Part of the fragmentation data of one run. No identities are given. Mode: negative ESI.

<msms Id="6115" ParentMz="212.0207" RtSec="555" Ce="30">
<mzs>156.0116 148.1121 146.0965 141.0006 136.0429 134.0268 92.0493</mzs>
<intensities>183 1000 462 312 233 48 271</intensities>
</msms>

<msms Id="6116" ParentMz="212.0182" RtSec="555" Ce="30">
<mzs>156.0115 148.1122 146.0964 141.0005 136.0426 134.0268 92.0493</mzs>
<intensities>235 1000 442 259 191 62 277</intensities>
</msms>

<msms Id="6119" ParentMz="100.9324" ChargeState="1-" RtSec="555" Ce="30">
<mzs>100.9324 100.9121 99.9246</mzs>
<intensities>1000 8 509</intensities>
</msms>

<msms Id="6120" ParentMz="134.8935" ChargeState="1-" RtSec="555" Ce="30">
<mzs>134.8936 114.0261 99.9247</mzs>
<intensities>1000 16 24</intensities>
</msms>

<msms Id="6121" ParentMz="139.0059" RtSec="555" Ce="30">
<mzs>139.0061 118.9182 96.9589</mzs>
<intensities>292 45 1000</intensities>
</msms>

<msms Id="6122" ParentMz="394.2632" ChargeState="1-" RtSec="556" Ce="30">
<mzs>326.1895 298.0572 271.1428 220.7501 96.0537</mzs>
<intensities>637 631 536 1000 599</intensities>
</msms>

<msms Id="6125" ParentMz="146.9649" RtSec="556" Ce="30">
<mzs>138.5501 117.2036 108.9920</mzs>
<intensities>828 776 1000</intensities>
</msms>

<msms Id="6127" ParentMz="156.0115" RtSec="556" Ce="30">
<mzs>156.0115 129.0447 107.9698 92.0493 88.0026 79.9799 78.9723</mzs>
<intensities>1000 22 13 429 16 42 16</intensities>
</msms>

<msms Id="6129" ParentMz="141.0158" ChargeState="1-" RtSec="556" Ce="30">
<mzs>141.0187 104.3611</mzs>
<intensities>1000 577</intensities>
</msms>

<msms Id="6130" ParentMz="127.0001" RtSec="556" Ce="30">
<mzs>113.3568 77.9441</mzs>
<intensities>764 1000</intensities>
</msms>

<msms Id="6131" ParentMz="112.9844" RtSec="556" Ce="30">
<mzs>103.3615 98.3989 95.7531</mzs>
<intensities>1000 945 900</intensities>
</msms>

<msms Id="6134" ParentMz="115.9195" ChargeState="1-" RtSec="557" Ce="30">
<mzs>115.9196 102.9090 99.9243 89.0132 87.9881</mzs>
<intensities>1000 32 284 185 32</intensities>
</msms>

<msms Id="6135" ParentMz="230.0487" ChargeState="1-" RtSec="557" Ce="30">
<mzs>217.9949 203.9729 184.0432 71.9545</mzs>
<intensities>1000 316 549 252</intensities>
</msms>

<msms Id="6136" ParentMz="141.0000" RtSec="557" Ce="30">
<mzs>85.6423</mzs>
<intensities>1000</intensities>
</msms>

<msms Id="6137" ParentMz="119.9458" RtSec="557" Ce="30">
<mzs>108.3927 106.4565 94.7387 73.1449 71.5947 71.5648</mzs>
<intensities>877 1000 911 808 789 927</intensities>
</msms>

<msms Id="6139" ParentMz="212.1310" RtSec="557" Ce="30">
<mzs>156.0116 148.1122 146.0966 141.0007 136.0426 92.0493</mzs>
<intensities>215 1000 447 258 185 266</intensities>
</msms>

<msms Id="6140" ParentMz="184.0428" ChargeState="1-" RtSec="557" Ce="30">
<mzs>184.0428 182.0272 166.0319 164.0174 157.0511 113.9253 94.9793 78.9842 76.9687</mzs>
<intensities>1000 10 128 8 11 7 40 6 48</intensities>
</msms>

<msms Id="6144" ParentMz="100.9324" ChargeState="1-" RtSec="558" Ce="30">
<mzs>100.9324 99.9246</mzs>
<intensities>1000 481</intensities>
</msms>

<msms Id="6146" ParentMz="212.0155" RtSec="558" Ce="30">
<mzs>212.0115 156.0115 148.1122 146.0966 141.0003 136.0426 92.0493</mzs>
<intensities>57 210 1000 425 285 221 293</intensities>
</msms>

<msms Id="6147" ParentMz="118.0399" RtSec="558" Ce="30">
<mzs>118.0397 103.1200 100.9246 96.9746 91.0289 71.0032</mzs>
<intensities>1000 126 636 148 273 117</intensities>
</msms>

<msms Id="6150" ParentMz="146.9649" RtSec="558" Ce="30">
<mzs>141.8431 137.1058 126.0870 122.9996 122.9778 119.8948 110.9329 109.1151 107.8750 107.1013 96.9867 91.9402 90.9598 86.0695 83.0250 79.0625 77.0505 72.0428</mzs>
<intensities>921 813 948 893 1000 774 795 827 862 953 787 938 961 829 733 931 774 775</intensities>
</msms>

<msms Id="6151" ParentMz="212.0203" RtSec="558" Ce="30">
<mzs>156.0117 148.1122 146.0965 141.0004 136.0425 92.0493</mzs>
<intensities>219 1000 455 293 190 303</intensities>
</msms>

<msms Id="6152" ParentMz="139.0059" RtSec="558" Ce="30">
<mzs>139.0059 99.4863 96.9588</mzs>
<intensities>284 39 1000</intensities>
</msms>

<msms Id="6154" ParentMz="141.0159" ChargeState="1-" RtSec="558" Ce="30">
<mzs>104.5287</mzs>
<intensities>1000</intensities>
</msms>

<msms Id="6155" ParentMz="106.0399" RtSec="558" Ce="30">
<mzs>106.0399 100.8098 93.2113 75.2592</mzs>
<intensities>1000 43 41 35</intensities>
</msms>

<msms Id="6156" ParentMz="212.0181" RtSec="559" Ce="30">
<mzs>212.0143 156.0113 148.1122 146.0966 141.0003 136.0425 134.0270 92.0493</mzs>
<intensities>64 214 1000 435 296 222 59 282</intensities>
</msms>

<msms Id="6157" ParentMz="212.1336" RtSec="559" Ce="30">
<mzs>156.0115 148.1122 146.0965 141.0004 136.0426 92.0492</mzs>
<intensities>206 1000 421 292 233 272</intensities>
</msms>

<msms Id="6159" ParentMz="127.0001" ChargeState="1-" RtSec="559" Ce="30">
<mzs>97.5932 89.5854 74.5586</mzs>
<intensities>984 990 1000</intensities>
</msms>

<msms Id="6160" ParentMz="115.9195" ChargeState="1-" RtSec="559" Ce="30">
<mzs>115.9195 110.8743 99.9244 89.0131</mzs>
<intensities>1000 38 230 179</intensities>
</msms>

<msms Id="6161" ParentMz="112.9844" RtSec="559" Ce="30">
<mzs>89.0967 80.1818</mzs>
<intensities>1000 997</intensities>
</msms>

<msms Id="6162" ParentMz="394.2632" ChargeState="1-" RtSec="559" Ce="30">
<mzs>382.7174 220.7610 203.1559 192.7934 84.1061</mzs>
<intensities>596 1000 548 500 542</intensities>
</msms>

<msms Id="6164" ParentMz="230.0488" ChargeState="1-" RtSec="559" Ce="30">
<mzs>217.9698 217.9499 184.0422 155.0222</mzs>
<intensities>969 986 1000 715</intensities>
</msms>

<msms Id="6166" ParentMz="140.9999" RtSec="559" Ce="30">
<mzs>108.5000 107.0274</mzs>
<intensities>1000 964</intensities>
</msms>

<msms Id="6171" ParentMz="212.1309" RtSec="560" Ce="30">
<mzs>156.0116 148.1122 146.0966 141.0004 136.0426 134.0271 92.0493</mzs>
<intensities>188 1000 457 310 231 51 269</intensities>
</msms>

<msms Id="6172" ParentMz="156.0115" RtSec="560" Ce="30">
<mzs>156.0115 129.0448 92.0493 88.0031 78.9722</mzs>
<intensities>1000 22 425 15 17</intensities>
</msms>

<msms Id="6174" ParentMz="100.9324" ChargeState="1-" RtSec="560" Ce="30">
<mzs>100.9323 83.9295</mzs>
<intensities>1000 6</intensities>
</msms>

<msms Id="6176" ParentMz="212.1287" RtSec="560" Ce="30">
<mzs>156.0114 148.1122 146.0965 141.0005 136.0428 134.0272 92.0493</mzs>
<intensities>226 1000 488 311 215 50 285</intensities>
</msms>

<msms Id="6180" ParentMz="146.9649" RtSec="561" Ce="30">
<mzs>130.9776 79.5788</mzs>
<intensities>840 1000</intensities>
</msms>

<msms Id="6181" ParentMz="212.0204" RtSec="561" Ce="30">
<mzs>156.0113 148.1122 146.0965 141.0005 136.0428 134.0270 92.0493</mzs>
<intensities>205 1000 438 298 251 62 320</intensities>
</msms>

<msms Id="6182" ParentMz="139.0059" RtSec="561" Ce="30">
<mzs>139.0064 111.0335 96.9587</mzs>
<intensities>270 47 1000</intensities>
</msms>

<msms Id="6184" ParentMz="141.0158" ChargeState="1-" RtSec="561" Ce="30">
<mzs>100.9600 95.0520 83.8974 76.0896</mzs>
<intensities>880 1000 860 831</intensities>
</msms>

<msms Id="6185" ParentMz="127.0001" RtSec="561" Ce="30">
<mzs>102.9227 80.6419</mzs>
<intensities>947 1000</intensities>
</msms>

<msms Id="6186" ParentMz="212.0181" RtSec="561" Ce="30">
<mzs>156.0113 148.1121 146.0965 141.0004 136.0427 92.0492</mzs>
<intensities>216 1000 446 302 210 262</intensities>
</msms>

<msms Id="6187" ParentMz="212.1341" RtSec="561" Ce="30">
<mzs>156.0117 148.1122 146.0966 141.0006 136.0427 92.0494</mzs>
<intensities>198 1000 464 305 221 295</intensities>
</msms>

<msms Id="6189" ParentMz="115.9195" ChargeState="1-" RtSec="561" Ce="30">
<mzs>115.9195 99.9245 89.0133</mzs>
<intensities>1000 292 149</intensities>
</msms>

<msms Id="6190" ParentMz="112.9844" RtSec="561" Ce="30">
<mzs>103.8213 103.4909 94.3516 92.1173 90.5347 88.9656 85.7189 85.4218 85.2476 84.4102 83.3942 79.1870 79.1227 76.1144 76.0653 74.1115 73.5453 70.2372</mzs>
<intensities>786 709 848 1000 741 642 684 806 757 850 688 768 749 803 633 690 721 857</intensities>
</msms>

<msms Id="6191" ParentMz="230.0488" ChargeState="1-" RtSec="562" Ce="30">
<mzs>216.0451 184.0411 145.8448 83.0180</mzs>
<intensities>295 1000 317 359</intensities>
</msms>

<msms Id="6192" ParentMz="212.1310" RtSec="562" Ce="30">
<mzs>156.0114 148.1122 146.0965 141.0005 136.0426 92.0493</mzs>
<intensities>195 1000 474 315 179 287</intensities>
</msms>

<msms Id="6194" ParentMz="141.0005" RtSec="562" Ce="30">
<mzs>136.0916 118.6360 91.4721 88.0392</mzs>
<intensities>1000 812 970 885</intensities>
</msms>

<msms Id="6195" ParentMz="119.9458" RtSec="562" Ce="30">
<mzs>117.3946 84.6145</mzs>
<intensities>841 1000</intensities>
</msms>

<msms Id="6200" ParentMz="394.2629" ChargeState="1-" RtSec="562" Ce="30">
<mzs>242.0306 212.0076 190.1172 172.1562</mzs>
<intensities>979 1000 861 990</intensities>
</msms>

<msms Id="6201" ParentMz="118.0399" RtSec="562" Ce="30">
<mzs>118.0402 100.9249 91.0291</mzs>
<intensities>1000 284 256</intensities>
</msms>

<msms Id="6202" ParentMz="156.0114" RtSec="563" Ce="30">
<mzs>156.0115 92.0493 88.0030 79.9800</mzs>
<intensities>1000 428 17 18</intensities>
</msms>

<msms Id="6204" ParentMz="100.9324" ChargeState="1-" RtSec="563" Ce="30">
<mzs>100.9324 99.9246</mzs>
<intensities>1000 511</intensities>
</msms>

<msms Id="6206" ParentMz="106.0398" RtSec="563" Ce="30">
<mzs>106.0399 82.5722</mzs>
<intensities>1000 39</intensities>
</msms>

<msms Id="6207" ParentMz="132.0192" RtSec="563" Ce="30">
<mzs>126.9373 112.5494 91.0289 84.7505</mzs>
<intensities>542 569 1000 581</intensities>
</msms>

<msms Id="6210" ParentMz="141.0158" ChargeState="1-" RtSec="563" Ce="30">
<mzs>127.1817 120.1421 73.2922</mzs>
<intensities>862 1000 798</intensities>
</msms>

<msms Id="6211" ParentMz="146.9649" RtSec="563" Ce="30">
<mzs>93.1635 80.9910</mzs>
<intensities>1000 869</intensities>
</msms>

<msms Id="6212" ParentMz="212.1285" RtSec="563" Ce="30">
<mzs>156.0113 148.1122 146.0965 141.0004 136.0427 134.0269 92.0493</mzs>
<intensities>166 1000 498 301 235 67 298</intensities>
</msms>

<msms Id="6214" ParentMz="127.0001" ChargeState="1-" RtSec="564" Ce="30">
<mzs>101.5840 75.2598</mzs>
<intensities>1000 910</intensities>
</msms>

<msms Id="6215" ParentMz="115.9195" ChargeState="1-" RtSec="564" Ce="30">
<mzs>115.9195 99.9247 89.0133</mzs>
<intensities>1000 162 169</intensities>
</msms>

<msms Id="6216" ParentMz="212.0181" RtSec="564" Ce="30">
<mzs>156.0115 148.1122 146.0965 141.0005 136.0426 134.0271 92.0492</mzs>
<intensities>206 1000 458 317 215 60 347</intensities>
</msms>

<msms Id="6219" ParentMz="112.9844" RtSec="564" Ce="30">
<mzs>88.0759 88.0360 71.1559</mzs>
<intensities>965 971 1000</intensities>
</msms>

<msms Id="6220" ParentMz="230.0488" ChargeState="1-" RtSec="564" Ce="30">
<mzs>217.6168 187.8624 184.0435 169.4701 154.6552 147.1477 139.4434</mzs>
<intensities>1000 262 484 260 223 247 226</intensities>
</msms>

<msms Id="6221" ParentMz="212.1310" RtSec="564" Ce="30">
<mzs>156.0117 148.1122 146.0964 141.0005 136.0427 92.0494</mzs>
<intensities>180 1000 443 296 223 300</intensities>
</msms>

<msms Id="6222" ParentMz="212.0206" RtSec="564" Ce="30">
<mzs>156.0114 148.1122 146.0965 141.0003 136.0426 92.0494</mzs>
<intensities>189 1000 402 287 208 249</intensities>
</msms>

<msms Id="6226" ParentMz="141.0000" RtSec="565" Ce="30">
<mzs>110.6717 87.3119</mzs>
<intensities>1000 943</intensities>
</msms>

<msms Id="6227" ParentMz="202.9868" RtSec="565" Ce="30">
<mzs>202.9866 174.9918 161.0464 160.9758 160.8919</mzs>
<intensities>406 1000 67 441 600</intensities>
</msms>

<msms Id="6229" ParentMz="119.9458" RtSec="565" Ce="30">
<mzs>73.5176</mzs>
<intensities>1000</intensities>
</msms>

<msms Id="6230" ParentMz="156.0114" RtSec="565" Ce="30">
<mzs>156.0115 129.0446 92.0493 88.0026 79.9798 78.9720</mzs>
<intensities>1000 16 388 13 21 17</intensities>
</msms>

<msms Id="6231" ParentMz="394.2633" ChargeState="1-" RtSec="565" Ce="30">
<mzs>218.1236 218.1031 103.0581</mzs>
<intensities>1000 678 541</intensities>
</msms>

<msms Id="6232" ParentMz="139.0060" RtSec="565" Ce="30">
<mzs>139.0057 109.0318 96.9589 73.6571</mzs>
<intensities>310 49 1000 58</intensities>
</msms>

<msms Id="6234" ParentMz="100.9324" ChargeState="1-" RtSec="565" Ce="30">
<mzs>100.9324 100.9118 99.9246</mzs>
<intensities>1000 5 485</intensities>
</msms>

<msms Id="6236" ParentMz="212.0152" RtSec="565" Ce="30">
<mzs>156.0117 148.1122 146.0965 141.0005 136.0427 134.0271 92.0494</mzs>
<intensities>198 1000 443 298 198 60 281</intensities>
</msms>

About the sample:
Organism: Homo sapiens
Acquired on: Thermo Q Exactive HF hybrid Orbitrap
This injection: method: reversed phase C18, negative mode; genotype: HADHA mutant; mass range: lowmz; material: iPSC-derived cardiomyocytes; time: 12 days; treatment: fatty acid supplementation
Data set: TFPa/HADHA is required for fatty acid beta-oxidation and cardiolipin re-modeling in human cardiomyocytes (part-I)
